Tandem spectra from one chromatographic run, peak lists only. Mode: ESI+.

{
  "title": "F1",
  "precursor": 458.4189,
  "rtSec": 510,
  "mz_values": [93.0655,98.0947,100.9623,107.0455,111.1145,116.1040,131.0555,141.9930,153.0589,172.0671,174.1489,177.1576,184.1358,196.1094,241.1921,247.2215,251.1754,254.2786,269.1144,282.2729,303.2274,325.3093,326.3082,333.3202,343.1983,378.3005,420.3647,456.2726],
  "intensity_values": [26,29,29,25,35,24,30,30,26,27,56,28,30,28,24,25,24,25,24,25,25,100,30,30,28,27,23,23]
}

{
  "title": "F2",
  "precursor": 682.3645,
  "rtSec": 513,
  "mz_values": [63.0667,111.1148,119.0811,147.1583,164.9306,184.0769,186.1269,193.1923,267.2301,280.1733,286.3391,307.2880,325.2590,345.1646,403.2506,412.2417,425.2581,430.3358,463.2466,542.4904,581.2399,581.4796,582.2559,637.3120,638.3004,639.3216,679.4198,680.4255],
  "intensity_values": [17,14,15,13,15,14,17,13,13,14,17,14,16,14,16,14,13,14,14,26,23,14,27,18,21,22,100,53]
}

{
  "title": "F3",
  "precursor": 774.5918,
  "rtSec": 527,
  "mz_values": [102.0900,107.0867,120.9975,133.0859,138.0999,139.0922,140.0661,140.0880,140.1067,141.0685,147.0761,161.1156,177.1100,180.1254,184.0724,185.1164,264.2625,283.1640,369.1243,387.2963,435.2752,437.2201,466.5293,494.5587,495.5642,595.5791,604.5240,633.5866],
  "intensity_values": [9,9,11,24,9,10,23,9,9,9,10,9,13,10,100,9,17,9,10,9,9,9,17,23,12,9,13,18]
}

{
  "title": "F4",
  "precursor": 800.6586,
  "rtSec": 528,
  "mz_values": [184.0727,185.0778,252.2669,264.2680,265.2733,602.5823,603.5896,620.5995,782.6464],
  "intensity_values": [100,5,4,19,5,10,5,10,6]
}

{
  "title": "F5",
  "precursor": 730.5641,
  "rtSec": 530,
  "mz_values": [95.0824,113.1289,124.9975,125.1343,133.0800,183.9254,184.0726,186.0749,222.0876,235.2950,293.3062,299.2925,335.2110,348.2581,375.2791,391.2731,419.2964,421.2415,455.4195,494.5616,525.2480,542.4840,543.4918,589.7762,591.5433,592.5650,667.4829,668.4913],
  "intensity_values": [12,14,11,13,18,12,100,12,14,12,11,13,21,12,19,13,18,18,12,17,11,12,29,12,15,13,30,23]
}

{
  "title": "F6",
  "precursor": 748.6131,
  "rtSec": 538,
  "mz_values": [46.9536,95.0816,109.0997,137.1392,140.0668,146.9845,148.0469,159.1210,171.1402,184.0726,185.0749,186.0724,191.1968,279.2289,292.2181,308.2958,365.2696,385.2726,405.2944,409.9238,489.3645,494.5682,521.4287,603.5300,605.5502,606.5444,607.5579,746.5629],
  "intensity_values": [5,5,6,5,6,5,5,5,5,100,14,8,6,6,6,9,6,11,5,5,5,6,5,8,16,13,5,5]
}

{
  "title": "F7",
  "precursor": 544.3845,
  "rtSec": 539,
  "mz_values": [47.9064,98.9827,119.0831,133.0645,133.0818,151.0758,161.0599,161.0873,162.0581,165.1243,168.0647,179.0712,189.0515,193.0870,197.0776,207.0640,207.1078,208.0771,218.1183,225.0749,226.0779,235.0696,265.0699,265.1300,283.1320,284.3038,286.3151,435.2520],
  "intensity_values": [9,7,11,14,7,15,36,8,9,8,9,18,12,8,25,31,10,8,8,100,7,8,9,9,9,8,7,8]
}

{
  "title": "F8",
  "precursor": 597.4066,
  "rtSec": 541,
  "mz_values": [47.9627,103.0742,151.0826,161.1201,162.0905,185.8657,219.1697,228.1355,246.1474,247.1257,256.1343,258.1597,274.1443,282.2820,284.2928,292.1523,292.3121,293.1521,294.1434,297.2198,301.1372,327.1961,331.1886,348.2197,366.2215,497.3763,521.3911,595.5404],
  "intensity_values": [9,11,10,12,11,9,28,25,33,16,30,9,21,9,9,100,11,17,9,9,10,9,9,17,27,9,28,11]
}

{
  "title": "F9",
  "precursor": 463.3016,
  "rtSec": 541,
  "mz_values": [81.0659,85.1008,98.9679,109.0993,118.0869,119.0849,145.0982,151.0851,167.9121,178.0816,181.1159,182.0480,184.0732,218.0529,239.0475,242.2793,247.2410,261.1321,271.2112,272.2433,293.1964,327.2644,332.8983,351.1856,352.1800,387.1150,415.3208,461.2655],
  "intensity_values": [48,69,60,48,54,60,48,53,44,62,45,44,91,50,47,100,62,53,55,46,48,48,44,44,50,50,53,50]
}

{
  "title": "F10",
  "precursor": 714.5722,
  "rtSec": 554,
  "mz_values": [87.0433,109.0979,112.0873,117.0899,124.9947,164.0054,182.2022,184.0724,184.9737,195.0704,221.1356,256.1086,261.1371,313.2761,316.1617,331.1294,338.1511,350.2768,369.3470,394.2527,405.3257,572.4611,575.5058,576.5014,577.5154,578.5125,617.4533,667.4905],
  "intensity_values": [12,12,14,13,12,12,12,100,13,16,12,16,14,12,12,12,13,14,12,13,12,17,16,21,50,20,14,12]
}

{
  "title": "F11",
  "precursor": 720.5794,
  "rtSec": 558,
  "mz_values": [104.1048,184.0723,185.0748,577.5157,578.5163],
  "intensity_values": [4,100,8,20,11]
}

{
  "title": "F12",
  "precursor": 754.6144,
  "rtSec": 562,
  "mz_values": [101.0673,120.9690,121.0652,155.1786,171.1347,181.0483,181.0822,184.0719,185.0766,191.0690,209.0857,225.0777,235.0611,253.0695,254.0714,271.0813,272.0698,384.2164,391.2728,564.3688,571.5098,603.6342,611.5424,695.5168],
  "intensity_values": [9,4,5,4,4,19,6,100,11,4,6,6,6,78,8,9,4,6,4,4,5,5,4,4]
}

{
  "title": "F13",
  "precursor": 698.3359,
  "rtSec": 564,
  "mz_values": [101.0960,104.1021,124.9990,142.1633,155.1016,163.0741,166.1268,171.1319,184.0717,201.1010,255.1982,262.1534,264.2661,313.1758,365.2039,384.2850,477.3103,541.1484,542.1622,597.2184,598.2188,599.2242,601.5107,652.3524,653.2846,654.2837,655.2827,698.3349],
  "intensity_values": [5,5,4,4,4,4,4,5,100,6,7,5,4,5,5,5,5,5,11,16,6,7,5,5,19,10,7,5]
}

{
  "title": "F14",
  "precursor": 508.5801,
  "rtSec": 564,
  "mz_values": [123.0393,130.0966,152.1132,167.1455,170.0933,184.0734,210.1018,225.1788,237.2256,253.1793,254.2791,280.2687,282.3105,284.3333,286.3211,296.3365,308.2527,313.1511,320.3362,327.1749,337.2688,365.2875,469.1419,492.5403,501.6953,506.4272,506.5691,508.5778],
  "intensity_values": [7,5,5,7,5,6,5,6,6,5,5,6,10,5,7,5,5,5,6,6,6,5,5,12,6,5,5,100]
}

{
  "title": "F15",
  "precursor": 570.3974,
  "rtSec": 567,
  "mz_values": [100.9903,129.0832,131.1011,137.1299,139.0805,145.1035,149.0571,150.0869,161.0955,177.0883,185.1462,187.0716,189.0900,205.0875,206.0891,218.1582,233.0773,245.2379,251.0910,252.0956,269.0994,269.1537,270.0990,279.2354,284.2919,286.3097,341.2144,426.3035],
  "intensity_values": [10,10,10,11,9,14,9,9,14,17,9,13,12,27,10,12,11,10,100,12,25,10,10,9,9,14,9,10]
}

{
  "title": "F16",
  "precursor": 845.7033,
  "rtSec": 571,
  "mz_values": [107.0822,151.0852,177.1095,184.0716,184.2109,185.0717,212.2132,283.9972,303.1492,454.4961,463.3010,466.5268,467.5500,479.2838,485.2380,491.3657,494.5578,504.2495,508.6199,531.4012,549.3364,577.5864,603.5402,661.6031,712.5226,737.5499,825.4319,845.7108],
  "intensity_values": [6,5,5,100,7,11,6,5,8,8,12,6,6,6,5,5,11,5,5,6,8,5,8,6,6,5,6,7]
}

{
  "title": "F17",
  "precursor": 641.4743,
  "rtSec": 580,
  "mz_values": [207.1398,223.0970,232.1395,234.1479,235.1497,246.1421,247.1480,253.0732,256.1301,262.1433,274.1410,278.1383,280.1548,281.1576,283.1161,298.1626,299.1679,302.1414,320.1512,321.1514,335.1833,339.1386,339.2843,340.2980,376.2111,566.2787,584.3945,639.4683],
  "intensity_values": [20,13,12,23,12,10,18,12,19,40,36,12,100,24,15,13,11,23,43,22,9,9,10,9,18,9,18,12]
}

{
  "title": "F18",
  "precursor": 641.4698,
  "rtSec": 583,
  "mz_values": [207.1328,215.1405,223.0514,223.0957,234.1460,246.1430,256.1313,257.1349,262.1416,274.1462,279.1129,280.1536,281.1594,283.1210,292.1537,298.1631,302.1363,320.1492,321.1486,322.1602,335.1758,453.1209,477.3137,509.1833,510.1861,565.2422,621.3068,622.3104],
  "intensity_values": [13,10,27,17,54,10,10,10,41,10,36,100,28,10,12,32,14,53,16,13,13,27,12,62,29,23,19,14]
}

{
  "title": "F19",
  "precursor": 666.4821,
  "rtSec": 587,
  "mz_values": [109.1181,137.1349,157.0736,212.2476,223.0872,271.2510,279.1637,304.2675,311.3434,321.3009,333.2001,335.2301,336.2332,365.4238,409.3426,413.3292,433.2292,453.2049,509.2721,523.5605,524.5687,565.3413,566.3503,621.4170,622.4181,622.5478,623.4232,663.5261],
  "intensity_values": [11,8,9,8,11,15,15,9,10,9,8,29,9,8,13,9,10,18,28,35,28,51,27,100,56,9,13,9]
}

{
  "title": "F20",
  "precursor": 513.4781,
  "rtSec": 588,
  "mz_values": [85.0828,93.0816,101.0897,124.1081,125.0915,125.1071,126.0941,141.1849,149.0877,161.1283,169.2194,171.0319,171.1151,179.1386,185.1769,189.1325,207.1368,217.1295,225.2182,227.2366,235.1345,238.1408,258.3247,259.3245,369.4135,460.5444,493.5609,511.6527],
  "intensity_values": [21,16,18,63,16,17,16,17,21,21,17,18,18,18,19,17,22,16,17,16,87,16,18,20,21,17,20,100]
}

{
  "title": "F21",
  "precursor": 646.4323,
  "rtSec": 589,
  "mz_values": [185.1531,189.1287,205.0898,223.0983,241.1077,259.1154,262.2478,280.1588,283.1179,284.1509,287.0815,298.1737,392.2916,454.3255,456.2995,457.3229,474.2817,526.3740,534.3127,568.4265,586.4084,587.4227,643.2927,643.4236,643.4727,644.2964,644.4236,646.4363],
  "intensity_values": [9,9,15,11,9,12,10,15,11,16,11,9,11,11,15,9,10,9,15,10,19,12,100,18,14,74,19,62]
}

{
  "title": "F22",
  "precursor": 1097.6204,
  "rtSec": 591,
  "mz_values": [171.0648,172.0656,283.1906,395.3144,396.3166,472.3589,474.3521,477.3187,478.3217,479.3248,480.5548],
  "intensity_values": [11,4,7,6,4,5,7,100,29,6,4]
}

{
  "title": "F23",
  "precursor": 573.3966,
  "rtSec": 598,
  "mz_values": [113.1290,121.0617,175.1079,202.1238,202.1556,203.1263,220.1342,223.1290,225.0767,239.0537,239.1234,241.0680,248.1289,249.1291,266.1382,267.1405,288.1180,289.1265,292.1514,297.1306,348.1405,349.1447,400.2455,460.2667,462.2805,512.3701,513.3760,573.3947],
  "intensity_values": [11,9,8,31,11,11,33,10,8,12,8,10,68,15,60,11,11,9,10,9,20,13,52,47,10,48,19,100]
}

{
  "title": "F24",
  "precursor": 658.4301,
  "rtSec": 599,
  "mz_values": [200.1447,221.2242,229.1404,233.1965,246.1479,265.1450,274.1420,275.1430,279.1265,286.3085,287.3151,287.3427,290.1801,292.1549,293.1597,310.1615,323.2976,391.2779,466.3045,486.2822,520.4362,546.3062,598.1447,598.4095,599.4122,600.4359,656.4729,658.4310],
  "intensity_values": [6,5,5,5,16,6,17,6,5,9,6,5,5,19,8,10,6,6,5,7,5,7,6,10,9,5,6,100]
}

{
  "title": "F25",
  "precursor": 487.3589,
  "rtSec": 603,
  "mz_values": [89.0804,97.0681,97.0995,101.0566,103.0770,141.1162,153.0488,155.0902,167.0652,185.1387,187.0994,199.1002,200.1084,202.1382,215.1582,260.2899,262.1041,287.1307,325.3386,330.2981,374.2307,375.2303,376.2294,407.3695,440.3529,445.3624,466.5307,487.3600],
  "intensity_values": [13,11,10,10,10,10,10,10,18,12,10,10,10,10,12,10,37,12,11,10,100,53,17,11,11,10,24,93]
}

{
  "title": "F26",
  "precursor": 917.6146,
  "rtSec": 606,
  "mz_values": [259.1694,265.2725,415.1740,416.1780,471.2391,472.2398,482.5327,494.5632,522.5911,527.3002,528.3074,529.3058,563.2302,581.2411,582.2422,583.2384,583.3621,619.2886,620.3145,637.3032,638.3007,639.4261,675.3510,693.3591,731.4154,732.4164,749.4248,750.4305],
  "intensity_values": [21,15,73,32,97,36,16,16,26,100,24,23,31,97,40,18,19,26,16,58,23,18,41,32,23,20,31,17]
}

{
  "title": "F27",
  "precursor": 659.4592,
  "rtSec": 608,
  "mz_values": [123.0837,201.0847,217.1682,223.1428,225.0780,239.1007,247.2163,251.1346,269.1468,277.1070,294.2878,310.1656,321.2022,329.2392,331.2188,336.1280,336.2519,349.1605,405.3725,417.2732,465.3316,522.5140,577.4476,582.4283,599.4370,600.4485,646.5055,659.4608],
  "intensity_values": [16,13,15,14,15,14,16,14,14,14,17,16,15,16,16,16,14,16,15,21,30,14,18,15,33,26,19,100]
}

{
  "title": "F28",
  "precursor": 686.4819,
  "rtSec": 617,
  "mz_values": [113.1353,118.0831,187.0756,189.0917,195.0643,205.0829,224.0949,233.0818,234.0843,246.1259,251.0910,252.0923,253.1022,262.1384,269.1017,308.1475,309.1563,325.1631,326.1667,327.1710,338.9071,344.2194,353.2284,364.2078,393.3797,456.2927,549.4911,576.3532],
  "intensity_values": [7,10,7,10,7,11,11,9,7,7,100,12,11,10,36,17,10,62,9,7,7,7,7,9,6,7,11,7]
}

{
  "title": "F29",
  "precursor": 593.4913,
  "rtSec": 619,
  "mz_values": [95.1013,103.0682,123.1313,167.0974,193.0828,195.0947,207.1053,213.1068,215.1094,227.1746,241.2509,254.3167,310.1957,311.1768,324.3912,369.2115,406.4280,421.3196,421.4246,479.3319,480.3372,481.3491,482.3576,511.5148,533.4599,577.9111,591.4775,593.4904],
  "intensity_values": [10,8,8,21,17,16,8,57,13,8,9,8,8,9,8,8,9,16,8,12,14,12,22,8,37,8,41,100]
}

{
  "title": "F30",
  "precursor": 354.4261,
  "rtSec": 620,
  "mz_values": [73.8815,97.0809,109.1207,111.1318,139.1677,144.1625,152.1642,158.1816,178.1099,184.0998,186.2151,190.1311,199.1388,210.1234,233.1896,264.3154,272.1849,284.3380,285.3382,294.1390,294.2549,303.3092,311.2369,321.3554,338.3926,339.3770,352.3123,354.4256],
  "intensity_values": [7,8,7,9,8,7,7,11,10,9,7,9,7,7,8,9,7,69,14,7,11,7,8,8,7,7,9,100]
}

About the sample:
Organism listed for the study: Pseudomonas aeruginosa group
Acquired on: maXis
Setting: pH 7
Material: sputum culture in artificial CF medium
Title: WinCF pH Experiments
Keywords: cystic fibrosis
